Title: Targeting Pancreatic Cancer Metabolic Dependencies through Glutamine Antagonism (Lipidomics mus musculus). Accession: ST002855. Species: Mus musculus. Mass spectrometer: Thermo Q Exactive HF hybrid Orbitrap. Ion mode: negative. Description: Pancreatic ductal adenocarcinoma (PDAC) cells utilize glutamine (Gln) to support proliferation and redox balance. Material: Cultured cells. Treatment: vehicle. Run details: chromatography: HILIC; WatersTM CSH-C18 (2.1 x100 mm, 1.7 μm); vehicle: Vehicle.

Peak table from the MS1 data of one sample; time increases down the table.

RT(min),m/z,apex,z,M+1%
19.28,409.209,7.4e3,-,-
19.28,468.282,7.3e3,-,-
19.28,438.235,7.2e3,-,-
19.28,453.235,7.1e3,-,-
19.28,465.271,7.1e3,-,-
19.28,505.277,7.1e3,-,-
19.28,359.183,7.1e3,-,-
19.28,439.256,7.0e3,-,-
19.28,422.276,7.0e3,-,-
19.28,360.167,7.0e3,-,-
19.28,371.208,7.0e3,-,-
19.28,507.293,6.9e3,-,-
19.28,477.282,6.9e3,-,-
19.28,397.245,6.9e3,-,-
19.28,451.266,6.9e3,-,-
19.28,492.282,6.8e3,-,-
19.28,392.266,6.8e3,-,-
19.28,424.256,6.8e3,-,-
19.28,463.267,6.8e3,-,-
19.28,444.261,6.7e3,-,-
19.28,459.272,6.7e3,-,-
19.28,435.224,6.7e3,-,-
19.28,389.255,6.7e3,-,-
19.28,449.276,6.6e3,-,-
19.28,427.255,6.6e3,-,-
19.28,476.287,6.6e3,-,-
19.28,491.262,6.6e3,-,-
19.28,388.209,6.6e3,-,-
19.28,437.276,6.5e3,-,-
19.28,419.266,6.5e3,-,-
19.28,407.240,6.4e3,-,-
19.28,404.922,6.4e3,3,115
19.28,469.266,6.4e3,-,-
19.28,417.250,6.4e3,-,-
19.28,414.225,6.4e3,-,-
19.28,465.282,6.3e3,-,-
19.28,468.246,6.3e3,-,-
19.30,362.219,1.8e4,-,-
19.30,409.245,1.3e4,-,-
19.30,420.261,1.2e4,-,-
19.30,380.229,1.1e4,-,-
19.30,378.242,1.0e4,-,-
19.30,353.219,1.0e4,-,-
19.30,480.282,9.9e3,-,-
19.30,394.245,8.9e3,-,-
19.30,395.265,8.4e3,-,-
19.30,435.271,8.1e3,-,-
19.30,542.832,8.0e3,-,-
19.30,447.271,8.0e3,-,-
19.30,386.230,7.8e3,-,-
19.30,421.220,7.7e3,-,-
19.30,446.276,7.7e3,-,-
19.30,421.256,7.5e3,-,-
19.30,379.245,7.3e3,-,-
19.30,452.287,7.1e3,-,-
19.30,391.271,6.9e3,-,-
19.30,447.235,6.7e3,-,-
19.30,350.219,6.7e3,-,-
19.30,359.244,6.6e3,-,-
19.30,441.235,6.4e3,-,-
19.30,460.292,6.4e3,-,-
19.30,429.225,6.4e3,-,-
19.30,366.250,6.4e3,-,-
19.32,433.256,9.3e3,-,-
19.32,408.261,8.6e3,-,-
19.32,443.277,8.2e3,-,-
19.32,431.277,8.0e3,-,-
19.32,362.255,7.5e3,-,-
19.32,427.246,7.2e3,-,-
19.32,384.215,7.1e3,-,-
19.32,412.246,6.7e3,-,-
19.32,460.267,6.4e3,-,-
19.34,466.817,1.5e4,-,-
19.34,373.986,1.3e4,-,-
19.34,420.028,1.2e4,-,-
19.34,400.246,8.3e3,-,-
19.34,352.235,8.0e3,-,-
19.34,361.260,7.4e3,-,-
19.34,419.277,7.2e3,-,-
19.34,354.229,6.8e3,-,-
19.37,354.062,1.4e4,-,-
19.37,359.970,9.2e3,-,-
19.37,434.044,6.6e3,-,-
19.37,369.240,6.5e3,-,-
19.39,386.115,1.8e4,-,-
19.39,425.081,1.5e4,-,-
19.39,398.230,6.7e3,-,-
19.41,398.115,1.2e4,-,-
19.41,397.131,9.5e3,-,-
19.41,425.126,6.9e3,-,-
19.41,414.122,6.9e3,-,-
19.41,371.255,6.9e3,-,-
19.41,455.173,6.9e3,-,-
19.43,373.964,2.0e4,-,-
19.43,417.990,1.6e4,-,-
19.43,415.974,1.5e4,-,-
19.43,387.964,1.2e4,-,-
19.43,416.011,1.0e4,-,-
19.43,399.111,9.3e3,-,-
19.43,374.959,9.1e3,-,-
19.43,376.946,8.7e3,-,-
19.43,429.990,8.5e3,-,-
19.43,433.001,8.2e3,-,-
19.43,369.089,8.2e3,-,-
19.43,399.123,7.1e3,-,-
19.43,400.107,7.0e3,-,-
19.43,374.092,6.7e3,-,-
19.43,358.928,6.6e3,-,-
19.43,457.037,6.6e3,-,-
19.45,359.948,3.8e4,-,-
19.45,362.911,1.7e4,-,-
19.45,416.970,1.3e4,-,-
19.45,378.943,1.3e4,-,-
19.45,360.932,1.1e4,-,-
19.45,430.985,1.1e4,-,-
19.45,357.969,8.7e3,-,-
19.45,1130.902,8.5e3,-,-
19.45,427.142,8.4e3,-,-
19.45,521.873,8.3e3,-,-
19.45,402.990,7.8e3,-,-
19.45,429.006,7.7e3,-,-
19.45,400.975,7.4e3,-,-
19.45,402.954,7.2e3,-,-
19.45,554.719,6.7e3,-,-
19.45,406.154,6.7e3,-,-
19.45,413.959,6.6e3,-,-
19.45,371.092,6.4e3,-,-
19.45,464.032,6.3e3,-,-
19.48,408.789,2.9e4,-,-
19.48,376.927,1.3e4,-,-
19.48,374.000,1.1e4,-,-
19.48,390.979,1.1e4,-,-
19.48,431.969,1.0e4,-,-
19.48,537.905,9.2e3,-,-
19.48,384.112,8.9e3,-,-
19.48,357.932,7.7e3,-,-
19.48,385.964,7.5e3,-,-
19.48,364.927,7.2e3,-,-
19.48,370.964,7.0e3,-,-
19.48,374.984,6.9e3,-,-
19.48,964.917,6.6e3,-,-
19.48,359.912,6.4e3,-,-
19.48,798.930,6.2e3,-,-
19.50,405.954,1.5e4,-,-
19.50,388.975,1.0e4,-,-
19.50,387.943,9.2e3,-,-
19.50,478.867,8.8e3,-,-
19.50,505.878,8.0e3,-,-
19.50,355.084,7.9e3,-,-
19.50,445.001,7.8e3,-,-
19.50,414.990,7.5e3,-,-
19.50,364.799,6.9e3,-,-
19.52,403.974,2.3e4,1,32
19.52,358.084,1.5e4,-,-
19.52,374.947,1.3e4,-,-
19.52,448.001,1.2e4,-,-
19.52,358.097,1.1e4,-,-
19.52,369.100,1.1e4,-,-
19.52,356.081,1.0e4,-,-
19.52,424.784,1.0e4,-,-
19.52,371.984,8.6e3,-,-
19.52,445.985,8.4e3,-,-
19.52,407.969,7.3e3,-,-
19.52,373.108,7.2e3,-,-
19.52,402.015,7.0e3,-,-
19.52,396.111,6.4e3,-,-
19.52,356.949,6.2e3,-,-
19.54,375.943,7.1e4,-,-
19.54,404.011,5.5e4,1,11
19.54,375.979,4.5e4,-,-
19.54,361.964,3.2e4,-,-
19.54,405.990,2.8e4,-,-
19.54,420.006,2.5e4,-,-
19.54,387.979,2.4e4,-,-
19.54,361.927,2.1e4,-,-
19.54,378.123,2.1e4,-,-
19.54,401.995,2.0e4,-,-
19.54,391.995,1.9e4,-,-
19.54,414.147,1.8e4,-,-
19.54,434.993,1.7e4,-,-
19.54,400.131,1.7e4,-,-
19.54,535.925,1.5e4,-,-
19.54,372.100,1.5e4,-,-
19.54,391.938,1.4e4,-,-
19.54,374.115,1.4e4,-,-
19.54,436.001,1.4e4,-,-
19.54,428.162,1.3e4,-,-
19.54,363.943,1.3e4,-,-
19.54,412.131,1.3e4,-,-
19.54,368.105,1.3e4,-,-
19.54,357.089,1.3e4,-,-
19.54,384.136,1.3e4,-,-
19.54,382.120,1.2e4,-,-
19.54,402.147,1.2e4,-,-
19.54,426.147,1.2e4,-,-
19.54,360.112,1.2e4,-,-
19.54,448.037,1.2e4,-,-
19.54,535.889,1.2e4,-,-
19.54,403.131,1.1e4,-,-
19.54,360.100,1.1e4,-,-
19.54,393.954,1.1e4,-,-
19.54,442.178,1.1e4,-,-
19.54,450.016,1.1e4,-,-
19.54,384.100,1.1e4,-,-
19.54,371.116,1.1e4,-,-
19.54,372.136,1.1e4,-,-
19.54,432.006,1.1e4,-,-
19.54,401.127,1.1e4,-,-
19.54,388.000,1.1e4,-,-
19.54,549.941,1.1e4,-,-
19.54,388.963,1.1e4,-,-
19.54,417.147,1.1e4,-,-
19.54,419.969,1.0e4,-,-
19.54,416.162,1.0e4,-,-
19.54,411.147,1.0e4,-,-
19.54,418.998,1.0e4,-,-
19.54,458.173,1.0e4,-,-
19.54,418.026,9.9e3,-,-
19.54,370.084,9.8e3,-,-
19.54,456.157,9.6e3,-,-
19.54,358.121,9.6e3,-,-
19.54,386.128,9.2e3,-,-
19.54,432.157,9.1e3,-,-
19.54,523.889,9.1e3,-,-
19.54,363.123,9.0e3,-,-
19.54,356.068,9.0e3,-,-
19.54,428.126,8.9e3,-,-
19.54,379.959,8.9e3,-,-
19.54,433.014,8.7e3,-,-
19.54,442.142,8.7e3,-,-
19.54,387.111,8.6e3,-,-
19.54,401.115,8.5e3,-,-
19.54,418.142,8.3e3,-,-
19.54,395.115,8.3e3,-,-
19.54,359.985,8.3e3,-,-
19.54,399.136,8.1e3,-,-
19.54,443.022,8.1e3,-,-
19.54,401.151,8.0e3,-,-
19.54,352.110,7.7e3,-,-
19.54,472.188,7.7e3,-,-
19.54,406.985,7.6e3,-,-
19.54,409.131,7.6e3,-,-
19.54,403.995,7.6e3,-,-
19.54,388.016,7.3e3,-,-
19.54,421.001,7.2e3,-,-
19.54,357.125,7.1e3,-,-
19.54,403.142,7.1e3,-,-
19.54,432.977,6.9e3,-,-
19.54,361.948,6.4e3,-,-
19.54,476.032,6.3e3,-,-
19.56,391.974,4.7e4,-,-
19.56,377.958,4.5e4,-,-
19.56,361.120,3.5e4,-,-
19.56,356.105,2.5e4,-,-
19.56,359.105,2.2e4,-,-
19.56,377.115,2.0e4,-,-
19.56,375.136,2.0e4,-,-
19.56,370.120,1.9e4,-,-
19.56,373.120,1.9e4,-,-
19.56,453.787,1.8e4,-,-
19.56,352.854,1.8e4,-,-
19.56,364.107,1.8e4,-,-
19.56,391.959,1.6e4,-,-
19.56,375.099,1.6e4,-,-
19.56,377.943,1.5e4,-,-
19.56,362.128,1.5e4,-,-
19.56,376.107,1.4e4,-,-
19.56,449.008,1.4e4,-,-
19.56,405.146,1.4e4,-,-
19.56,392.139,1.4e4,-,-
19.56,389.115,1.4e4,-,-
19.56,419.162,1.3e4,-,-
19.56,389.151,1.3e4,-,-
19.56,354.089,1.3e4,-,-
19.56,362.092,1.2e4,-,-
19.56,430.178,1.2e4,-,-
19.56,355.121,1.2e4,-,-
19.56,350.875,1.2e4,-,-
19.56,430.141,1.2e4,-,-
19.56,482.789,1.1e4,-,-
19.56,398.152,1.1e4,-,-
19.56,399.147,1.1e4,-,-
19.56,446.173,1.1e4,-,-
19.56,377.139,1.1e4,-,-
19.56,387.100,1.1e4,-,-
19.56,385.131,1.1e4,-,-
19.56,484.790,1.1e4,-,-
19.56,433.985,1.1e4,-,-
19.56,393.974,1.1e4,-,-
19.56,387.136,1.0e4,-,-
19.56,373.947,1.0e4,-,-
19.56,433.177,1.0e4,-,-
19.56,355.224,1.0e4,-,-
19.56,444.157,1.0e4,-,-
19.56,441.157,9.6e3,-,-
19.56,377.979,9.5e3,-,-
19.56,376.131,9.2e3,-,-
19.56,415.131,8.8e3,-,-
19.56,410.152,8.8e3,-,-
19.56,410.789,8.7e3,-,-
19.56,410.115,8.6e3,-,-
19.56,373.131,8.4e3,-,-
19.56,440.162,8.1e3,-,-
19.56,380.104,8.1e3,-,-
19.56,371.068,8.0e3,-,-
19.56,362.115,7.9e3,-,-
19.56,400.095,7.7e3,-,-
19.56,461.045,7.6e3,-,-
19.56,445.177,7.4e3,-,-
19.56,429.146,7.2e3,-,-
19.56,403.106,6.4e3,-,-
19.59,363.099,2.2e4,-,-
19.59,401.163,2.1e4,-,-
19.59,391.131,1.5e4,-,-
19.59,421.141,1.1e4,-,-
19.59,361.096,1.0e4,-,-
19.59,366.870,1.0e4,-,-
19.59,393.110,8.3e3,-,-
19.61,363.239,4.3e4,-,-
19.61,365.255,4.3e4,-,-
19.61,377.255,2.9e4,-,-
19.61,373.224,2.6e4,-,-
19.61,407.266,2.3e4,-,-
19.61,379.271,2.1e4,-,-
19.61,395.265,2.1e4,-,-
19.61,419.266,1.8e4,-,-
19.61,387.239,1.7e4,-,-
19.61,391.271,1.6e4,-,-
19.61,463.292,1.6e4,-,-
19.61,362.255,1.6e4,-,-
19.61,425.276,1.5e4,-,-
19.61,421.281,1.5e4,-,-
19.61,433.281,1.5e4,-,-
19.61,451.292,1.5e4,-,-
19.61,366.250,1.5e4,-,-
19.61,361.260,1.4e4,-,-
19.61,359.244,1.4e4,-,-
19.61,448.292,1.3e4,-,-
19.61,358.917,1.3e4,-,-
19.61,416.266,1.3e4,-,-
19.61,357.229,1.2e4,-,-
19.61,405.261,1.2e4,-,-
19.61,478.303,1.2e4,-,-
19.61,518.298,1.0e4,-,-
19.63,351.239,4.7e4,-,-
19.63,393.250,3.0e4,-,-
19.63,409.245,2.9e4,-,-
19.63,381.250,2.9e4,-,-
19.63,403.234,2.8e4,-,-
19.63,375.239,2.8e4,-,-
19.63,390.250,2.4e4,-,-
19.63,402.250,2.4e4,-,-
19.63,435.261,2.4e4,-,-
19.63,481.266,2.2e4,-,-
19.63,450.271,2.2e4,-,-
19.63,439.255,2.1e4,-,-
19.63,408.261,2.0e4,-,-
19.63,480.282,1.9e4,-,-
19.63,417.250,1.9e4,-,-
19.63,447.261,1.8e4,-,-
19.63,434.277,1.7e4,-,-
19.63,453.271,1.7e4,-,-
19.63,437.276,1.7e4,-,-
19.63,397.245,1.6e4,-,-
19.63,352.235,1.6e4,-,-
19.63,438.271,1.6e4,-,-
19.63,415.235,1.6e4,-,-
19.63,392.266,1.5e4,-,-
19.63,454.266,1.5e4,-,-
19.63,374.255,1.5e4,-,-
19.63,467.287,1.4e4,-,-
19.63,440.251,1.4e4,-,-
19.63,409.281,1.4e4,-,-
19.63,414.250,1.4e4,-,-
19.63,411.261,1.3e4,-,-
19.63,445.256,1.3e4,-,-
19.63,380.258,1.2e4,-,-
19.63,398.204,1.1e4,-,-
19.63,508.313,1.1e4,-,-
19.63,387.251,1.0e4,-,-
19.63,482.298,1.0e4,-,-
19.63,441.271,9.8e3,-,-
19.65,351.203,6.3e4,-,-
19.65,363.203,6.3e4,-,-
19.65,365.182,5.9e4,-,-
19.65,377.219,5.5e4,-,-
19.65,361.187,5.3e4,-,-
19.65,379.198,5.0e4,-,-
19.65,365.218,4.9e4,-,-
19.65,377.182,4.8e4,-,-
19.65,390.214,4.8e4,-,-
19.65,391.198,4.7e4,-,-
19.65,379.234,4.7e4,-,-
19.65,363.167,4.6e4,-,-
19.65,405.214,4.5e4,-,-
19.65,375.203,4.5e4,-,-
19.65,391.234,4.4e4,-,-
19.65,393.214,4.4e4,-,-
19.65,360.203,4.3e4,-,-
19.65,362.219,4.3e4,-,-
